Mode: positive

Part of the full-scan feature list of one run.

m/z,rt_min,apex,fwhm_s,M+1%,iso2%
128.953,3.15,4.3e1,41,-,-
309.157,3.15,1.1e1,5,-,-
141.958,3.15,3.8e1,4,-,-
130.008,3.15,1.2e1,8,-,-
130.970,3.17,5.4e1,6,-,-
113.964,3.18,5.8e1,62,-,-
263.143,3.20,4.4e1,2,-,-
223.105,3.20,3.5e1,2,-,-
166.084,3.20,1.6e1,3,-,-
112.012,3.20,1.4e1,3,-,-
221.095,3.20,1.3e1,3,-,-
304.181,3.20,1.2e1,4,-,-
190.081,3.21,3.8e1,2,-,-
159.089,3.21,2.8e1,3,-,-
353.086,3.23,5.8e1,3,-,-
249.077,3.23,5.6e1,2,-,-
483.041,3.23,5.5e1,3,-,-
411.090,3.23,2.4e1,4,-,-
165.056,3.23,2.3e1,3,-,-
442.018,3.23,2.2e1,3,-,-
830.114,3.23,1.9e1,3,-,-
166.088,3.26,2.1e1,4,-,-
177.057,3.26,1.3e1,4,-,-
115.075,3.27,1.2e1,3,-,-
563.255,3.28,1.7e1,4,-,-
158.001,3.30,2.4e1,13,-,-
115.969,3.30,1.5e1,3,-,-
111.981,3.31,1.3e1,4,-,-
338.090,3.31,5.1e1,2,-,-
277.114,3.31,3.3e1,4,-,-
441.102,3.32,2.4e1,3,-,-
169.049,3.32,2.0e1,3,-,-
205.093,3.33,2.0e1,5,-,-
186.957,3.34,2.5e1,6,-,-
112.957,3.34,1.6e1,7,-,-
573.232,3.34,1.1e1,5,-,-
604.180,3.35,3.7e1,4,-,-
758.203,3.36,5.3e1,2,-,-
222.117,3.36,3.4e1,2,-,-
232.177,3.36,3.0e1,3,-,-
263.146,3.37,2.0e1,3,-,-
112.016,3.37,1.2e1,6,-,-
114.974,3.38,1.5e1,4,-,-
115.965,3.38,1.5e1,5,-,-
141.958,3.40,4.1e1,8,-,-
524.738,3.40,3.1e1,3,-,-
600.150,3.40,1.7e1,2,-,-
599.159,3.41,3.9e1,4,-,-
433.242,3.41,1.4e1,3,-,-
236.088,3.42,1.3e1,4,-,-
172.003,3.43,1.1e1,4,-,-
186.955,3.44,2.8e1,4,-,-
177.051,3.44,1.1e1,4,-,-
158.005,3.45,2.5e1,9,-,-
449.162,3.45,1.6e1,4,-,-
130.969,3.47,4.7e1,13,-,-
169.972,3.47,1.2e1,3,-,-
110.019,3.47,1.1e1,7,-,-
154.995,3.48,1.4e1,7,-,-
112.012,3.48,1.2e1,3,-,-
447.289,3.48,1.0e1,3,-,-
130.966,3.48,4.9e1,21,-,-
186.960,3.48,3.1e1,3,-,-
111.981,3.48,1.4e1,2,-,-
265.160,3.49,1.1e1,4,-,-
115.967,3.50,1.2e1,7,-,-
374.235,3.51,3.8e1,4,-,-
112.957,3.51,1.5e1,4,-,-
141.958,3.53,4.4e1,7,-,-
131.070,3.53,1.2e1,3,-,-
130.008,3.53,1.1e1,15,-,-
116.072,3.54,1.2e1,4,-,-
702.204,3.55,4.9e1,3,-,-
363.104,3.56,5.0e1,3,-,-
457.117,3.56,4.1e1,5,-,-
262.106,3.56,2.5e1,4,-,-
117.938,3.56,1.2e1,6,-,-
334.035,3.57,3.1e1,5,-,-
111.985,3.57,1.5e1,3,-,-
603.291,3.57,1.4e1,2,-,-
293.115,3.59,6.3e1,3,-,-
245.187,3.59,3.1e1,2,-,-
158.000,3.59,2.8e1,4,-,-
461.245,3.60,1.1e1,4,-,-
436.174,3.61,3.7e1,10,-,-
338.556,3.61,1.8e1,4,-,-
1742.423,3.62,6.0e1,2,-,-
597.143,3.62,4.8e1,4,-,-
603.128,3.62,4.5e1,3,-,-
680.063,3.62,4.2e1,3,-,-
583.989,3.62,3.8e1,3,-,-
583.527,3.62,3.0e1,3,-,-
130.157,3.64,2.5e1,5,-,-
128.950,3.64,3.8e1,4,-,-
141.960,3.66,3.7e1,10,-,-
295.167,3.67,5.7e1,4,-,-
728.213,3.67,1.8e1,4,-,-
113.965,3.68,5.8e1,21,-,-
444.215,3.68,4.6e1,3,-,-
565.153,3.68,2.2e1,4,-,-
